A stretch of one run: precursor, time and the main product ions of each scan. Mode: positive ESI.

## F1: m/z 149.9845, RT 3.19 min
74.953   14 | 86.948   17 | 88.949   8 | 89.948   13 | 90.902   11 |
90.948   26 | 92.950   13 | 93.066   12 | 95.008   9 | 98.938   10 |
103.053   15 | 105.963   14 | 107.075   14 | 108.916   18 | 108.954   16 |
116.963   100 | 121.955   11 | 124.969   25 | 125.953   23 | 126.058   14 |
126.965   29 | 126.991   23 | 129.033   21 | 131.930   15 | 132.960   49 |
134.975   50 | 135.036   11 | 136.937   11 | 140.029   19 | 141.923   11 |
143.959   10 | 144.943   16 | 145.962   24

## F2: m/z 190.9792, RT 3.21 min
79.055   4 | 82.946   9 | 94.061   4 | 97.007   4 | 97.970   4 |
98.941   8 | 100.963   4 | 104.964   4 | 105.069   6 | 105.964   36 |
107.084   7 | 107.965   18 | 108.903   4 | 121.039   4 | 121.966   100 |
122.973   9 | 123.963   21 | 127.954   4 | 128.962   4 | 131.969   6 |
133.960   4 | 134.969   6 | 134.999   4 | 140.997   4 | 142.078   4 |
144.948   6 | 146.987   10 | 149.030   6 | 149.079   5 | 149.955   14 |
151.967   5 | 165.020   4 | 166.992   5 | 167.963   17 | 169.957   4 |
174.996   4

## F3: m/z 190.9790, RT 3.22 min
74.955   5 | 79.020   6 | 80.028   6 | 90.947   10 | 97.968   10 |
98.948   5 | 105.963   100 | 111.956   5 | 112.953   5 | 115.054   5 |
119.000   6 | 121.967   77 | 122.965   5 | 123.965   17 | 129.998   8 |
130.073   5 | 131.963   8 | 131.975   8 | 132.979   5 | 134.978   8 |
138.985   6 | 143.000   5 | 144.959   6 | 145.008   5 | 146.973   8 |
149.956   6 | 151.007   6 | 152.062   5 | 162.961   15 | 166.941   9 |
171.062   6 | 174.077   7 | 183.008   8 | 184.066   5 | 184.951   8 |
187.994   5

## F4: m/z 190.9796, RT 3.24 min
79.019   7 | 82.957   5 | 86.977   4 | 92.057   6 | 92.948   6 |
93.069   9 | 95.016   13 | 97.069   5 | 98.943   6 | 105.045   5 |
105.962   52 | 106.064   6 | 107.087   5 | 107.960   19 | 108.907   7 |
121.966   100 | 122.113   5 | 122.972   4 | 123.964   20 | 126.937   15 |
130.977   4 | 131.965   15 | 133.061   6 | 135.120   4 | 139.983   5 |
140.998   7 | 142.985   4 | 143.965   5 | 144.946   7 | 145.024   5 |
146.980   6 | 149.954   9 | 150.954   6 | 164.999   5 | 166.999   4 |
181.036   5

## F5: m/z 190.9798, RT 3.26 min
74.936   7 | 79.057   5 | 82.947   7 | 90.943   12 | 98.948   6 |
100.944   5 | 105.044   6 | 105.964   68 | 107.072   8 | 108.904   14 |
108.959   7 | 109.977   6 | 116.011   5 | 116.958   5 | 118.943   5 |
121.966   100 | 123.963   26 | 126.053   6 | 131.961   6 | 132.092   9 |
135.117   6 | 135.970   6 | 141.021   5 | 144.945   16 | 144.991   8 |
145.986   7 | 149.118   5 | 149.953   13 | 160.074   8 | 162.968   9 |
163.100   6 | 166.985   6 | 167.962   11 | 169.972   6 | 176.979   5 |
181.044   6

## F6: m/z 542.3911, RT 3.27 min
79.054   7 | 87.046   9 | 88.968   6 | 95.053   6 | 95.088   12 |
96.043   6 | 101.060   100 | 102.064   11 | 105.068   7 | 107.086   10 |
119.087   6 | 123.080   10 | 125.000   9 | 130.997   5 | 133.067   5 |
139.112   6 | 146.998   5 | 159.118   6 | 184.071   14 | 199.188   8 |
209.189   6 | 217.142   9 | 248.920   5 | 265.143   5 | 269.084   7 |
290.034   5 | 315.115   7 | 332.014   5 | 333.222   6 | 335.218   6 |
431.226   5 | 470.840   6 | 476.925   6 | 525.353   12 | 525.383   8 |
542.394   18

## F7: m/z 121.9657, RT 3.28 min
74.938   2 | 74.952   2 | 78.033   5 | 80.049   15 | 80.930   13 |
80.998   2 | 88.952   2 | 90.947   5 | 91.056   1 | 95.086   1 |
96.026   2 | 96.046   4 | 97.950   2 | 98.949   32 | 99.946   8 |
100.945   1 | 100.989   2 | 102.936   1 | 103.957   6 | 105.044   1 |
105.068   5 | 106.961   2 | 107.013   3 | 107.074   2 | 108.938   6 |
108.956   5 | 109.939   2 | 110.941   1 | 110.959   2 | 112.042   1 |
115.017   2 | 115.963   3 | 116.953   5 | 117.958   8 | 119.968   2 |
121.966   100

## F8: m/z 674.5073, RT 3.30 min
86.098   68 | 95.043   22 | 95.085   31 | 97.065   36 | 99.081   36 |
100.072   30 | 101.023   18 | 110.103   27 | 114.097   20 | 117.092   44 |
133.063   26 | 143.004   35 | 153.090   19 | 158.962   20 | 179.149   21 |
184.075   31 | 201.044   25 | 202.073   19 | 206.023   24 | 221.139   35 |
231.029   24 | 233.176   30 | 262.252   62 | 265.261   35 | 271.157   21 |
276.982   19 | 281.025   21 | 349.683   19 | 353.016   18 | 353.254   19 |
355.188   22 | 392.115   21 | 459.172   20 | 471.159   19 | 475.981   20 |
674.507   100

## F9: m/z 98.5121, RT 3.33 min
76.002   7 | 84.003   24 | 86.007   9 | 87.004   69 | 88.006   8 |
88.950   12 | 90.947   43 | 93.008   5 | 95.009   6 | 96.009   100

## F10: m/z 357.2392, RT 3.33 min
79.052   2 | 113.018   2 | 121.016   3 | 129.047   6 | 137.010   3 |
139.019   2 | 148.990   3 | 153.003   6 | 155.018   14 | 156.996   4 |
169.025   15 | 170.031   5 | 171.013   30 | 171.037   13 | 172.042   3 |
184.046   4 | 185.053   2 | 186.027   5 | 187.029   4 | 189.030   2 |
198.063   5 | 200.041   2 | 211.071   4 | 225.085   4 | 239.102   5 |
255.133   18 | 256.134   4 | 257.113   4 | 271.129   21 | 281.151   3 |
282.146   2 | 339.228   100 | 340.231   20 | 341.207   18 | 342.214   5 |
357.239   30

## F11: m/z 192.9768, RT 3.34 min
75.028   14 | 81.068   8 | 90.947   34 | 91.052   17 | 93.070   13 |
100.938   9 | 107.013   9 | 107.051   23 | 107.961   71 | 108.049   9 |
108.961   9 | 109.959   12 | 116.967   12 | 123.964   100 | 129.030   9 |
132.971   15 | 134.973   10 | 135.043   31 | 144.996   10 | 146.912   9 |
146.944   17 | 146.975   13 | 148.077   13 | 149.003   11 | 149.986   10 |
150.103   11 | 150.954   10 | 151.946   15 | 164.954   10 | 165.954   9 |
169.967   13 | 171.032   11 | 172.011   14 | 177.967   10 | 178.088   9 |
181.049   9

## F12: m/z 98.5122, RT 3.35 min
74.998   21 | 78.000   11 | 78.996   3 | 84.006   10 | 84.948   15 |
87.004   100 | 88.954   11 | 90.947   75 | 93.009   10 | 95.012   19 |
96.009   90

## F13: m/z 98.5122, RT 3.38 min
74.997   29 | 83.085   14 | 87.004   100 | 88.947   14 | 89.950   12 |
90.948   76 | 93.009   20 | 95.011   16 | 96.010   84

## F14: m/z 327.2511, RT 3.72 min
81.070   4 | 84.044   4 | 85.101   12 | 86.096   5 | 91.054   12 |
95.086   8 | 104.112   9 | 107.081   4 | 108.955   4 | 109.062   4 |
117.060   4 | 125.000   5 | 127.031   5 | 144.999   4 | 149.011   4 |
150.985   5 | 161.101   6 | 164.995   7 | 181.161   5 | 184.203   6 |
186.106   6 | 186.222   10 | 188.924   11 | 190.923   7 | 190.963   5 |
196.932   7 | 211.119   5 | 214.942   6 | 223.030   5 | 230.204   4 |
255.140   4 | 268.294   5 | 270.964   4 | 274.974   4 | 282.317   7 |
327.251   100

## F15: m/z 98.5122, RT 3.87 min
77.998   14 | 86.004   12 | 87.004   61 | 88.004   15 | 90.949   100 |
93.009   18 | 95.011   13 | 96.009   82

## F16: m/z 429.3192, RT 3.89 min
79.026   3 | 85.029   10 | 86.098   6 | 91.055   6 | 95.085   3 |
97.066   3 | 100.982   3 | 105.072   5 | 109.027   3 | 119.091   3 |
121.070   6 | 121.966   9 | 125.000   4 | 131.051   3 | 136.076   3 |
138.983   4 | 146.974   4 | 157.016   3 | 163.015   5 | 168.054   3 |
184.067   3 | 190.965   3 | 205.962   4 | 206.917   3 | 214.943   5 |
222.035   4 | 240.955   4 | 265.048   4 | 311.295   9 | 324.334   5 |
353.185   3 | 370.388   4 | 373.212   3 | 409.333   4 | 427.298   10 |
429.320   100

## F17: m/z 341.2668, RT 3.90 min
81.070   10 | 83.085   13 | 91.054   7 | 95.084   10 | 97.067   6 |
100.114   6 | 107.085   6 | 109.102   7 | 118.966   6 | 119.091   7 |
125.000   6 | 140.958   7 | 154.966   9 | 159.014   5 | 178.082   6 |
181.102   7 | 182.192   5 | 185.063   7 | 188.931   7 | 188.987   8 |
189.987   6 | 190.960   7 | 194.009   6 | 196.131   6 | 206.937   8 |
207.053   6 | 222.938   6 | 225.994   6 | 228.935   7 | 231.097   7 |
239.973   5 | 274.000   8 | 280.263   17 | 283.263   7 | 298.277   16 |
341.265   100

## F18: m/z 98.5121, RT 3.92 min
74.936   11 | 75.000   12 | 80.938   3 | 84.001   29 | 87.005   87 |
90.946   27 | 93.007   20 | 96.010   100 | 97.009   67

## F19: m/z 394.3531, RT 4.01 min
79.056   6 | 81.070   16 | 86.102   9 | 89.060   86 | 91.050   11 |
95.088   11 | 107.071   16 | 108.096   6 | 111.985   6 | 118.994   10 |
120.959   10 | 133.086   31 | 145.086   6 | 148.982   6 | 149.008   6 |
151.100   7 | 158.973   6 | 164.992   6 | 165.036   6 | 169.101   7 |
174.991   6 | 177.112   14 | 181.073   6 | 188.045   6 | 195.122   100 |
196.138   7 | 211.012   6 | 233.010   6 | 244.948   7 | 252.176   7 |
279.140   6 | 325.287   7 | 377.331   25 | 392.108   7 | 392.406   69 |
394.355   12

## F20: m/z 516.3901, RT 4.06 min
79.055   3 | 81.070   3 | 86.096   3 | 87.043   6 | 89.059   2 |
91.054   100 | 92.058   8 | 105.069   2 | 133.089   2 | 138.985   2 |
513.339   4 | 516.395   12

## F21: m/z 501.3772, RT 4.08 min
85.102   1 | 89.055   1 | 91.054   4 | 93.069   1 | 95.085   1 |
111.045   1 | 124.997   1 | 155.017   1 | 164.997   1 | 171.015   1 |
171.035   1 | 179.000   1 | 194.993   1 | 197.010   1 | 199.001   1 |
204.935   1 | 213.002   1 | 213.956   1 | 214.005   1 | 214.982   1 |
216.994   1 | 226.949   1 | 244.962   1 | 255.132   2 | 260.951   1 |
283.087   1 | 306.158   1 | 315.096   1 | 339.230   11 | 340.231   3 |
341.237   1 | 399.181   1 | 415.229   1 | 433.295   1 | 481.392   1 |
501.377   100

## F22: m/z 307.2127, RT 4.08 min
75.026   5 | 93.037   4 | 118.997   4 | 121.014   10 | 137.009   17 |
138.010   2 | 138.990   4 | 139.026   4 | 153.003   20 | 155.020   35 |
156.020   4 | 157.000   11 | 171.014   100 | 172.016   7 | 173.015   2 |
223.116   4 | 307.210   4

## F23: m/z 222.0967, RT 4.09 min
75.026   14 | 77.042   6 | 79.020   7 | 88.969   4 | 90.947   14 |
93.036   19 | 108.957   6 | 113.963   7 | 114.987   4 | 116.973   13 |
118.999   8 | 123.993   15 | 131.000   6 | 131.974   7 | 132.996   7 |
134.995   7 | 137.008   16 | 138.005   4 | 138.988   4 | 153.004   25 |
155.019   54 | 156.019   5 | 156.999   13 | 166.948   4 | 169.036   4 |
171.014   100 | 172.017   12 | 172.994   5 | 173.012   6 | 175.946   7 |
184.957   8 | 186.938   5 | 188.947   6 | 193.958   5 | 202.969   11 |
204.944   4

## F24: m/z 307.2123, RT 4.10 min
75.026   5 | 93.038   6 | 118.999   4 | 121.014   11 | 122.017   3 |
137.009   19 | 138.009   2 | 138.988   2 | 139.024   4 | 153.004   23 |
154.004   3 | 155.019   43 | 156.020   5 | 156.997   13 | 171.014   100 |
172.013   11 | 173.010   6 | 189.027   3 | 223.120   7 | 239.115   4 |
307.213   8

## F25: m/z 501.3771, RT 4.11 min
86.095   1 | 87.045   1 | 91.053   4 | 93.069   1 | 116.040   1 |
166.999   1 | 169.021   1 | 171.014   4 | 171.042   1 | 184.047   1 |
184.073   1 | 194.992   1 | 198.066   1 | 213.004   1 | 214.986   1 |
216.990   1 | 228.999   1 | 230.009   1 | 230.996   1 | 231.019   1 |
232.998   1 | 245.020   1 | 246.958   1 | 247.017   1 | 255.133   3 |
305.157   1 | 339.230   16 | 340.231   3 | 341.215   1 | 399.193   1 |
415.230   1 | 483.325   1 | 498.416   1 | 499.330   1 | 499.374   1 |
501.377   100

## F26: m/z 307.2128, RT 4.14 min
90.951   12 | 91.054   10 | 93.036   16 | 98.069   7 | 107.088   8 |
113.031   7 | 118.087   7 | 119.088   9 | 119.975   7 | 121.012   17 |
121.966   10 | 123.117   9 | 134.094   7 | 137.009   7 | 148.070   8 |
153.004   12 | 153.994   8 | 155.022   36 | 155.083   8 | 160.992   8 |
170.039   9 | 170.992   12 | 171.015   100 | 172.020   11 | 173.010   16 |
173.996   8 | 175.087   8 | 178.983   11 | 192.009   9 | 197.112   12 |
203.017   7 | 239.121   10 | 240.097   7 | 256.969   7 | 276.280   7 |
307.213   9

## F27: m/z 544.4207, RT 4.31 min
83.085   3 | 85.102   4 | 87.044   10 | 89.060   4 | 91.054   100 |
92.057   8 | 283.266   2 | 541.420   3 | 542.513   3 | 544.419   21

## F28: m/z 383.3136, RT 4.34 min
91.055   19 | 92.057   4 | 97.068   5 | 119.087   6 | 121.106   4 |
122.984   4 | 129.050   13 | 130.975   4 | 131.001   3 | 132.995   4 |
134.107   4 | 134.984   4 | 145.040   4 | 148.999   10 | 151.001   4 |
152.999   5 | 159.026   5 | 163.015   4 | 168.009   4 | 169.051   3 |
169.105   4 | 171.011   6 | 173.046   3 | 178.984   4 | 189.010   3 |
189.066   3 | 191.001   4 | 193.064   5 | 197.185   3 | 203.089   3 |
239.069   3 | 245.163   3 | 257.147   3 | 381.249   4 | 381.332   5 |
383.314   100

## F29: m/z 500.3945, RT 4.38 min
79.055   4 | 81.069   2 | 85.030   4 | 87.045   4 | 91.054   100 |
92.057   13 | 94.071   4 | 102.090   2 | 117.070   2 | 129.071   2 |
148.985   3 | 158.096   2 | 163.024   2 | 169.103   2 | 184.072   3 |
201.123   3 | 216.224   2 | 226.895   2 | 229.219   4 | 249.211   2 |
346.242   2 | 351.953   2 | 360.138   2 | 393.351   3 | 439.346   3 |
497.367   4 | 497.405   6 | 497.495   5 | 498.392   5 | 498.470   3 |
500.390   19

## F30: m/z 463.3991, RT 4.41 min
79.053   3 | 85.101   3 | 86.096   3 | 97.101   2 | 98.096   3 |
99.042   3 | 123.116   3 | 124.998   2 | 131.000   3 | 140.989   3 |
242.948   2 | 271.257   3 | 460.403   3 | 461.325   100 | 461.419   2 |
461.484   11

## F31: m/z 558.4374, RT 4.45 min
83.085   3 | 85.101   15 | 86.103   3 | 87.044   3 | 89.059   5 |
91.054   100 | 92.059   6 | 95.049   2 | 95.086   2 | 121.104   2 |
131.086   3 | 175.098   3 | 184.073   3 | 199.207   4 | 207.013   2 |
285.173   2 | 343.213   3 | 555.425   18 | 556.429   9 | 558.436   30

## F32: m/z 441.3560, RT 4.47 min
81.073   3 | 86.096   4 | 91.053   6 | 95.085   4 | 97.107   3 |
98.986   3 | 104.999   3 | 105.034   2 | 109.986   3 | 124.998   6 |
133.104   3 | 146.999   3 | 152.997   3 | 160.112   6 | 162.129   3 |
181.047   2 | 184.074   6 | 185.008   3 | 185.049   3 | 185.079   3 |
187.027   4 | 191.006   6 | 197.034   3 | 215.163   3 | 217.108   3 |
240.955   3 | 258.215   2 | 281.233   3 | 368.173   3 | 380.241   3 |
401.219   3 | 435.922   4 | 438.339   3 | 438.401   3 | 439.329   12 |
441.356   100

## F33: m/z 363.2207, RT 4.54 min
95.085   10 | 121.010   12 | 121.039   9 | 137.007   17 | 149.025   45 |
150.024   8 | 153.004   19 | 155.019   29 | 156.997   7 | 157.917   7 |
169.036   10 | 171.013   36 | 179.002   22 | 193.015   10 | 194.997   21 |
195.116   8 | 197.011   43 | 198.008   10 | 199.009   7 | 209.013   19 |
210.990   8 | 211.027   80 | 212.028   17 | 213.006   58 | 214.010   17 |
215.003   9 | 227.023   100 | 228.024   22 | 229.000   51 | 230.005   18 |
231.023   8 | 247.011   39 | 250.186   7 | 251.150   8 | 361.382   8 |
363.221   8

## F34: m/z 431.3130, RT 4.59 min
79.052   3 | 81.069   8 | 83.088   4 | 86.097   4 | 91.054   6 |
92.056   3 | 95.083   3 | 119.089   3 | 120.087   5 | 121.086   3 |
121.959   4 | 124.014   3 | 124.999   4 | 131.961   7 | 133.103   4 |
146.056   3 | 165.075   4 | 186.124   3 | 202.055   3 | 204.998   3 |
210.928   3 | 221.200   5 | 241.142   4 | 241.197   3 | 258.176   3 |
286.252   4 | 324.323   3 | 361.112   3 | 382.813   3 | 385.140   3 |
390.104   4 | 391.263   4 | 399.284   3 | 428.428   7 | 429.322   10 |
431.314   100

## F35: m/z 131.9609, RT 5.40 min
98.948   12 | 115.958   5 | 121.968   100 | 126.966   16 | 131.962   15

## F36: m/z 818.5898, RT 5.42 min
79.054   3 | 81.071   4 | 86.096   19 | 125.000   17 | 184.073   100 |
185.078   8 | 677.556   6 | 678.562   2

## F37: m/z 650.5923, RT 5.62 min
85.103   5 | 86.096   5 | 87.042   9 | 89.059   91 | 95.082   5 |
105.042   6 | 107.065   6 | 109.096   4 | 125.000   13 | 133.087   20 |
151.097   4 | 153.118   4 | 153.141   7 | 175.135   5 | 177.109   9 |
184.075   11 | 228.207   5 | 229.123   4 | 241.217   24 | 248.247   6 |
251.042   4 | 255.232   100 | 256.236   13 | 257.135   5 | 269.250   56 |
270.250   11 | 283.175   30 | 297.266   5 | 392.321   5 | 399.323   5 |
425.327   5 | 465.383   6 | 473.344   6 | 552.379   6 | 633.428   5 |
648.574   9

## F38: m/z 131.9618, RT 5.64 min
79.054   11 | 80.940   28 | 98.950   5 | 121.966   100 | 123.966   6

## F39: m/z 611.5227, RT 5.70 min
86.096   5 | 89.060   9 | 91.061   2 | 95.082   3 | 153.125   3 |
183.930   2 | 184.076   12 | 186.086   2 | 191.146   2 | 211.085   3 |
229.009   4 | 267.229   2 | 272.160   3 | 283.268   6 | 299.304   5 |
308.310   3 | 309.294   3 | 310.309   10 | 311.309   3 | 331.333   4 |
375.339   3 | 401.329   3 | 429.316   5 | 430.327   3 | 443.336   6 |
467.357   2 | 487.313   2 | 565.558   2 | 594.542   3 | 608.420   4 |
608.518   2 | 608.602   4 | 609.393   4 | 609.504   100 | 609.633   2 |
611.524   94

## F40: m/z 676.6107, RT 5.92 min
81.072   3 | 83.085   2 | 85.101   2 | 87.045   2 | 89.060   15 |
95.085   6 | 97.104   3 | 133.086   8 | 184.074   2 | 239.150   2 |
269.248   18 | 270.252   5 | 283.181   4 | 283.264   100 | 284.267   15 |
285.274   3 | 297.281   14 | 311.295   2 | 676.614   3

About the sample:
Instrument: maXis
Study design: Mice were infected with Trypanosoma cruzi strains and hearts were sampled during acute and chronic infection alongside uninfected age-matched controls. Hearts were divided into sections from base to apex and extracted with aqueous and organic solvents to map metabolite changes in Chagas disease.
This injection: run type: pooled QC
Data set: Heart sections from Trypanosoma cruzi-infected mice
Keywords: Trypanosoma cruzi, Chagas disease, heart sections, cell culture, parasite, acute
